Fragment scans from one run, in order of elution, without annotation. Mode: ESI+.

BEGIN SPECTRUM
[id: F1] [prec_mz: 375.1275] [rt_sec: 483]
                  m/z  Relative intensity %
-------------------------------------------
             339.1209                   100
             283.0620                    77
             257.0473                    37
             187.0751                    37
             229.0546                    22
             284.0641                    17
             215.0345                    16
             340.1275                    13
             357.1334                    12
             271.0816                    11
              69.0710                     9
             275.0563                     8
             271.0403                     7
             243.0320                     7
             231.0747                     7
             301.0666                     6
             258.0680                     6
             241.0586                     5
             270.0594                     5
             239.1153                     5
             205.0703                     5
             188.0768                     5
             295.1353                     4
             336.0898                     4
END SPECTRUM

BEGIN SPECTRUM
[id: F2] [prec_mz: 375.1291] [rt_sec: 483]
                  m/z  Relative intensity %
-------------------------------------------
             339.1213                   100
             283.0580                    69
             257.0387                    42
             187.0735                    38
             284.0611                    22
             340.1254                    20
             215.0305                    18
             357.1341                    18
             271.0604                    17
             229.0478                    16
             269.0438                    12
             301.0679                    10
             341.1344                    10
             358.1255                    10
             285.0768                     7
             258.0533                     7
             261.0884                     7
             229.1215                     7
              69.0692                     7
             275.0753                     6
             247.0698                     6
              81.0692                     6
             188.0806                     5
             201.0844                     5
             243.0665                     5
             294.1328                     5
             241.0592                     5
             255.0602                     5
             269.2211                     5
             259.0453                     5
END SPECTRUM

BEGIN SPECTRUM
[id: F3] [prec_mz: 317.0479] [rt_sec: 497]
                  m/z  Relative intensity %
-------------------------------------------
             302.0428                   100
             303.0429                    20
             247.0468                    11
             173.1021                     8
             253.1603                     8
             185.0810                     8
             200.1120                     8
             177.0892                     7
END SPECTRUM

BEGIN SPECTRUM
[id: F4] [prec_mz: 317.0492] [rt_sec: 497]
                  m/z  Relative intensity %
-------------------------------------------
             302.0432                   100
             303.0421                    16
             274.0829                     7
             159.1161                     6
             274.0430                     5
             303.1048                     5
END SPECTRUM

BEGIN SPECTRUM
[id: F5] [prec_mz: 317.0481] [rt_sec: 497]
                  m/z  Relative intensity %
-------------------------------------------
             302.0450                   100
             303.0443                    21
             274.0522                     6
             168.0034                     6
             302.1729                     5
             304.0662                     4
END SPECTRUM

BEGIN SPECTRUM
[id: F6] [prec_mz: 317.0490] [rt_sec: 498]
                  m/z  Relative intensity %
-------------------------------------------
             302.0427                   100
             303.0490                    14
END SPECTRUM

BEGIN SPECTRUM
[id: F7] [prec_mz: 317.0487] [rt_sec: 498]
                  m/z  Relative intensity %
-------------------------------------------
             302.0414                   100
             303.0463                    14
             168.0028                     5
END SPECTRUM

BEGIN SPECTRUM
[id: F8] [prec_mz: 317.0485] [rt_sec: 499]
                  m/z  Relative intensity %
-------------------------------------------
             302.0421                   100
             303.0446                    14
END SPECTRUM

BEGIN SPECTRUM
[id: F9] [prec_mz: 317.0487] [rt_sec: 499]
                  m/z  Relative intensity %
-------------------------------------------
             302.0428                   100
             303.0453                    17
END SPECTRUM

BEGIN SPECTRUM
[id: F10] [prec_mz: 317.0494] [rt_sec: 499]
                  m/z  Relative intensity %
-------------------------------------------
             302.0416                   100
             303.0472                    16
END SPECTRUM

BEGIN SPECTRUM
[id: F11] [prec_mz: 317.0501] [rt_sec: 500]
                  m/z  Relative intensity %
-------------------------------------------
             302.0424                   100
             303.0479                    11
END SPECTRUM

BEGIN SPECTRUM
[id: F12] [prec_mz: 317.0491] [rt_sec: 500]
                  m/z  Relative intensity %
-------------------------------------------
             302.0414                   100
             303.0451                    16
END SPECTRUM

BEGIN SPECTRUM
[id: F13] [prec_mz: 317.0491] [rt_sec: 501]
                  m/z  Relative intensity %
-------------------------------------------
             302.0434                   100
             303.0457                    15
END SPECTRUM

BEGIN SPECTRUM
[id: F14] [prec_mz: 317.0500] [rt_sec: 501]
                  m/z  Relative intensity %
-------------------------------------------
             302.0424                   100
             303.0453                    14
END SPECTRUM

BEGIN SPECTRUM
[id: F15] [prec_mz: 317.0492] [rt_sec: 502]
                  m/z  Relative intensity %
-------------------------------------------
             302.0428                   100
             303.0453                    15
END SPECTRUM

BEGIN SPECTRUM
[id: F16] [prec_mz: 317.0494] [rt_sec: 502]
                  m/z  Relative intensity %
-------------------------------------------
             302.0427                   100
             303.0455                    17
END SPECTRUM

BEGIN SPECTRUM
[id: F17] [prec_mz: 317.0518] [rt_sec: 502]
                  m/z  Relative intensity %
-------------------------------------------
             302.0430                   100
             303.0459                    17
             168.0048                     4
END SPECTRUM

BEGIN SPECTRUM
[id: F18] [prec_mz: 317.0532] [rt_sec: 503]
                  m/z  Relative intensity %
-------------------------------------------
             302.0424                   100
             303.0445                    16
END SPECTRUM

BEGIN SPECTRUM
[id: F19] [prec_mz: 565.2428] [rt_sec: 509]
                  m/z  Relative intensity %
-------------------------------------------
             299.1982                   100
             317.2085                    83
             191.1064                    60
             261.1526                    59
             229.1209                    45
             300.2006                    24
             243.1395                    21
             318.2202                    17
             127.0382                    16
             145.0523                    14
             105.0212                    10
             159.0279                    10
             262.1583                     9
              97.0382                     8
             231.0531                     8
             177.0876                     8
             547.2616                     7
              85.0286                     7
              87.0041                     7
             147.0315                     7
             103.0342                     6
             213.1308                     6
             146.0543                     6
             109.0305                     5
             351.1503                     5
END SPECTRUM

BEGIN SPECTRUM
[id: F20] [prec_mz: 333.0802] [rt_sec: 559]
                  m/z  Relative intensity %
-------------------------------------------
             183.0293                   100
             177.0545                    31
             145.0298                    10
             168.0114                     9
             159.0860                     9
             184.0392                     8
             243.0985                     8
             147.0803                     7
             169.0038                     6
             189.0939                     5
             150.0763                     5
             191.1050                     5
             264.1300                     5
             245.1304                     5
             183.1189                     5
END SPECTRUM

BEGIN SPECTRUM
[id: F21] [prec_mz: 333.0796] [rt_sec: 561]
                  m/z  Relative intensity %
-------------------------------------------
             183.0282                   100
             177.0569                    33
             244.1039                    18
             243.1055                    13
             168.0102                    12
             145.0329                    12
             313.1931                    10
             171.0753                     9
             187.1094                     8
             161.0922                     7
             257.1243                     7
             289.2214                     7
             201.1219                     7
             298.1282                     6
             121.0994                     6
              95.0729                     6
             185.1000                     6
             209.0428                     6
              81.0666                     6
             262.1819                     6
             137.0742                     6
             314.1793                     6
END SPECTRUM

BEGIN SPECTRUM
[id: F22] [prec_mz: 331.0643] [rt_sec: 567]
                  m/z  Relative intensity %
-------------------------------------------
             313.1764                   100
             243.1033                    98
             315.0442                    77
             257.1190                    51
             270.0506                    47
             244.1028                    38
             199.1101                    37
             314.1800                    32
             245.1180                    28
             316.0603                    24
             215.1021                    23
             258.1447                    22
             213.0913                    21
             255.1044                    20
             231.0750                    19
             311.1598                    18
             229.0938                    17
             161.0943                    16
             211.0882                    16
             245.0726                    16
             189.0601                    16
             239.1045                    15
             123.0784                    15
              69.0708                    14
             317.0478                    13
             185.0843                    13
             239.1369                    13
             287.0589                    13
             269.1570                    12
             189.0929                    11
             225.1060                    11
             157.0630                    11
             219.0878                    11
             230.0883                    11
END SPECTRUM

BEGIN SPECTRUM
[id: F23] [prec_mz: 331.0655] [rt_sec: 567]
                  m/z  Relative intensity %
-------------------------------------------
             315.0541                   100
             313.1849                    82
             243.1006                    79
             316.0568                    77
             270.0538                    54
             257.1188                    47
             257.0865                    42
             231.0617                    37
             317.0606                    37
             199.1139                    35
             203.0738                    32
             229.0899                    31
             217.0474                    31
             213.1358                    28
             225.0899                    27
             215.0742                    25
             244.0926                    23
             258.1131                    21
             314.1694                    21
             295.1653                    21
             311.1550                    19
             287.0533                    18
              69.0674                    16
             245.1017                    15
             171.0772                    15
             288.0542                    14
             110.1012                    14
             217.0958                    14
             189.0506                    14
             239.0781                    14
             239.2141                    14
             257.2408                    13
             259.0979                    13
             221.0836                    13
             308.3313                    13
              69.0335                    12
END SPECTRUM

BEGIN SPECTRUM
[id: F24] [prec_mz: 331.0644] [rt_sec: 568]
                  m/z  Relative intensity %
-------------------------------------------
             315.0514                   100
             316.0558                    52
             243.1076                    44
             270.0560                    40
             313.1829                    30
             231.0632                    26
             217.0489                    25
             257.0963                    17
             244.1091                    16
             317.0662                    15
             221.0822                    13
             231.1061                    13
             227.1060                    13
             199.1134                    12
             311.1625                    12
             189.0563                    12
             203.0731                    11
             314.1834                    11
             255.0968                    11
             295.1685                    11
             109.0970                     9
             287.0707                     9
             211.1141                     9
             301.0330                     9
             229.0813                     9
             287.1095                     9
             258.1174                     8
             215.1347                     8
             271.0576                     8
             267.1378                     7
             226.1209                     7
             273.1130                     7
             302.0380                     7
             239.0840                     7
             241.0771                     7
             229.2270                     7
END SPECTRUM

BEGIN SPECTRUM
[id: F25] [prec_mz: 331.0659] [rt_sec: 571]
                  m/z  Relative intensity %
-------------------------------------------
             315.0508                   100
             316.0654                    49
             270.0512                    43
             313.1774                    25
             270.0935                    22
             311.1666                    21
             161.0980                    20
             189.0609                    20
             243.1003                    18
             239.0851                    17
             286.0411                    16
             317.0576                    16
             257.0914                    14
             230.0787                    14
             217.0482                    13
             301.0356                    13
             203.0700                    12
             244.1313                    12
             287.1056                    12
              81.0718                    11
             255.1067                    11
             303.8657                    11
             109.0980                    10
             225.0942                    10
             271.0614                    10
END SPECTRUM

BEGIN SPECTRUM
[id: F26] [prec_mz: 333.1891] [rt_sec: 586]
                  m/z  Relative intensity %
-------------------------------------------
             316.0569                   100
             317.0603                    73
             331.0818                    53
             318.0641                    11
END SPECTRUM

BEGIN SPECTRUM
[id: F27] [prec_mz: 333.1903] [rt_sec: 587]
                  m/z  Relative intensity %
-------------------------------------------
             316.0577                   100
             317.0605                    80
             331.0824                    57
             318.0627                    14
             301.0360                     5
END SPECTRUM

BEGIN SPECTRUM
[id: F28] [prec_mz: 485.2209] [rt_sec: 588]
                  m/z  Relative intensity %
-------------------------------------------
             237.1874                   100
             109.0257                    12
             238.1906                    10
             127.0384                     6
             105.0207                     5
             113.0959                     4
END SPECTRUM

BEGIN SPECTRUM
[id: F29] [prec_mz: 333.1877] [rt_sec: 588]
                  m/z  Relative intensity %
-------------------------------------------
             316.0574                   100
             317.0621                    66
             331.0822                    51
             318.0659                     9
             168.0053                     5
END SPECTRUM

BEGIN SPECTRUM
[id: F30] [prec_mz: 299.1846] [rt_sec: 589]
                  m/z  Relative intensity %
-------------------------------------------
             213.1297                   100
             239.1442                    47
             269.1920                    46
             171.0800                    38
             199.1098                    29
             225.1296                    26
             281.1917                    26
             286.0480                    26
             185.0958                    25
             197.0954                    21
             211.1142                    20
             237.1234                    16
             227.1386                    13
             240.1528                    13
             270.2018                    12
             159.0795                    11
             214.1302                    11
             226.1296                    11
             184.0902                    10
             229.1636                    10
             267.1702                     9
             200.1178                     9
             252.1490                     8
             212.1244                     7
             253.1564                     7
              69.0390                     7
             119.0501                     7
             210.0945                     7
             266.1648                     6
             237.1703                     6
             183.0777                     6
             172.0927                     6
             244.1489                     6
             181.0635                     6
             173.1022                     5
             196.0920                     5
END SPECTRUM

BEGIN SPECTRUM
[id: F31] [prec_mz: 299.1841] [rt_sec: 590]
                  m/z  Relative intensity %
-------------------------------------------
             213.1281                   100
             199.1135                    47
             269.1936                    44
             286.0478                    42
             239.1434                    38
             211.1143                    37
             225.1304                    32
             185.0954                    30
             281.1901                    29
             171.0815                    28
             240.1465                    17
             159.0820                    16
             227.1435                    16
             214.1292                    15
             226.1288                    15
             173.1086                    14
             198.1022                    14
             237.1253                    12
             183.0831                    10
             184.1000                    10
              81.0691                    10
             200.1139                    10
             238.1416                    10
             197.0901                     9
              97.1009                     9
             229.1593                     8
             270.1971                     8
             157.0634                     8
             185.1700                     7
              69.0679                     7
             109.0999                     7
             282.1866                     7
             141.0710                     7
             174.0922                     7
             191.1021                     7
             161.0952                     7
END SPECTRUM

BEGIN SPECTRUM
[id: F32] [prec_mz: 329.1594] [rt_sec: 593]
                  m/z  Relative intensity %
-------------------------------------------
             316.0571                   100
             317.0636                    11
END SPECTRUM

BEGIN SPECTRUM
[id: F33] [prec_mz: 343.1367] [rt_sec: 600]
                  m/z  Relative intensity %
-------------------------------------------
             244.0750                   100
              95.0862                    33
             231.0634                    33
             325.1505                    29
             243.0645                    26
             245.0808                    25
              81.0686                    10
             279.1343                     9
             215.0765                     8
             257.0757                     8
             238.0906                     6
             241.0839                     6
             256.1084                     6
             257.1331                     6
              67.0554                     6
             228.0825                     6
             285.1206                     6
             241.1576                     6
             227.0652                     6
             229.0890                     5
             246.1081                     5
             283.1125                     5
             307.1277                     5
             240.0867                     5
END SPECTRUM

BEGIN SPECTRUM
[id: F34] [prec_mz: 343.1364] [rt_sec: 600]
                  m/z  Relative intensity %
-------------------------------------------
             244.0744                   100
             231.0654                    53
             243.0656                    39
              95.0858                    38
             325.1436                    32
             245.0766                    19
             227.1062                    11
             232.0704                    10
             326.1439                     9
             215.0742                     8
             241.1224                     6
              69.0326                     6
              81.0694                     5
             257.0761                     5
             279.1352                     5
             227.0675                     5
             241.1613                     5
             259.0942                     4
END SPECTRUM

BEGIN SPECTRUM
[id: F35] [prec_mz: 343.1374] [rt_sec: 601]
                  m/z  Relative intensity %
-------------------------------------------
             244.0730                   100
             231.0645                    51
             243.0648                    36
              95.0854                    31
             325.1463                    24
             245.0761                    18
             232.0695                     8
             215.0705                     6
              81.0709                     6
             257.0801                     5
             279.1396                     5
             326.1493                     5
END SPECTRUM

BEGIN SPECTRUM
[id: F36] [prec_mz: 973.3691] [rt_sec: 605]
                  m/z  Relative intensity %
-------------------------------------------
             511.2312                   100
             673.2839                    54
             657.2946                    31
             493.2262                    28
             512.2385                    27
             674.2811                    18
             809.3480                    12
             655.2736                    11
             465.2209                     9
             263.0915                     9
             658.3205                     9
             494.2206                     7
             819.3524                     6
             251.0859                     5
             801.3442                     5
             281.1176                     5
             656.2814                     5
             675.2789                     5
             639.2618                     4
             513.2415                     4
             810.3258                     4
END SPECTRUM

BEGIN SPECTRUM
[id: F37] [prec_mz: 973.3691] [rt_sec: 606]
                  m/z  Relative intensity %
-------------------------------------------
             511.2314                   100
             657.2877                    32
             512.2325                    32
             493.2213                    26
             673.2866                    25
             655.2725                    20
             658.2932                    19
             674.2730                    12
             639.2951                     9
             494.2176                     8
             809.3323                     7
             263.0995                     7
             465.2206                     6
             513.2390                     6
             809.4407                     6
             656.2650                     6
             819.3651                     5
             675.3024                     4
END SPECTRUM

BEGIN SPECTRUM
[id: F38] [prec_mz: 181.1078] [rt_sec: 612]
                  m/z  Relative intensity %
-------------------------------------------
             107.0851                   100
              93.0704                    77
             135.1169                    54
             121.1012                    44
              91.0542                    35
              79.0541                    32
             105.0700                    29
             163.1126                    24
              95.0850                    23
              81.0693                    21
             121.0655                    18
             145.1019                    18
              77.0373                    16
             119.0840                    15
              67.0547                    12
              69.0709                    12
             139.0771                     8
             109.0992                     8
              97.0638                     8
              92.0595                     7
              69.0334                     7
             107.0484                     7
             130.0787                     7
             136.1192                     7
             111.0436                     6
              83.0485                     6
             122.1044                     5
              83.0817                     5
              65.0379                     5
             108.0858                     5
             125.0598                     4
END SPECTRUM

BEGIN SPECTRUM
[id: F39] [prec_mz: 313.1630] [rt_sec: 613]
                  m/z  Relative intensity %
-------------------------------------------
             269.1908                   100
             295.1684                    50
             213.1289                    35
             161.0936                    34
             239.1064                    33
             171.0782                    29
             159.0802                    20
             225.1243                    20
             257.1172                    20
             225.0929                    20
             253.1225                    20
             270.1999                    19
             147.0764                    19
             211.1111                    18
             185.0935                    17
             201.0542                    17
             267.1725                    15
             199.1120                    15
              95.0876                    14
             189.0941                    13
             187.0748                    13
             296.1679                    12
             283.1689                    12
             229.0517                    12
             227.1102                    10
             109.1004                    10
             202.1316                    10
             230.0636                    10
             197.0979                    10
             157.0663                    10
             201.1232                     9
             199.0734                     9
             255.1281                     9
             215.0731                     8
              69.0713                     8
             243.0911                     8
END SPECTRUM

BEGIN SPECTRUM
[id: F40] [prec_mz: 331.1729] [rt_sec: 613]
                  m/z  Relative intensity %
-------------------------------------------
             269.1910                   100
             213.1258                    26
             270.1927                    17
             316.0528                    17
             295.1732                    14
             329.1755                    13
             171.0818                    12
             227.1424                    10
             273.1484                     9
             199.1177                     8
             203.0691                     8
             155.0839                     7
             255.1364                     7
             199.0790                     7
             231.0990                     6
             225.0935                     6
             239.1057                     5
             189.0874                     5
             187.1117                     5
             317.0670                     5
             201.1300                     5
             267.1920                     5
             175.0725                     4
             229.0843                     4
END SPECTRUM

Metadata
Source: Eremophila undulata
Instrument: micrOTOF-Q II
Study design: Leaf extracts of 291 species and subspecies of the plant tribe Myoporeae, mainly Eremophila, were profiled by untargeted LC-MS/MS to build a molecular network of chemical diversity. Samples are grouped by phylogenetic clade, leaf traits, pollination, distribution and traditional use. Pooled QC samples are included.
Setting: eremean
Phylogenetic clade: h14
Material: leaf extract
Project: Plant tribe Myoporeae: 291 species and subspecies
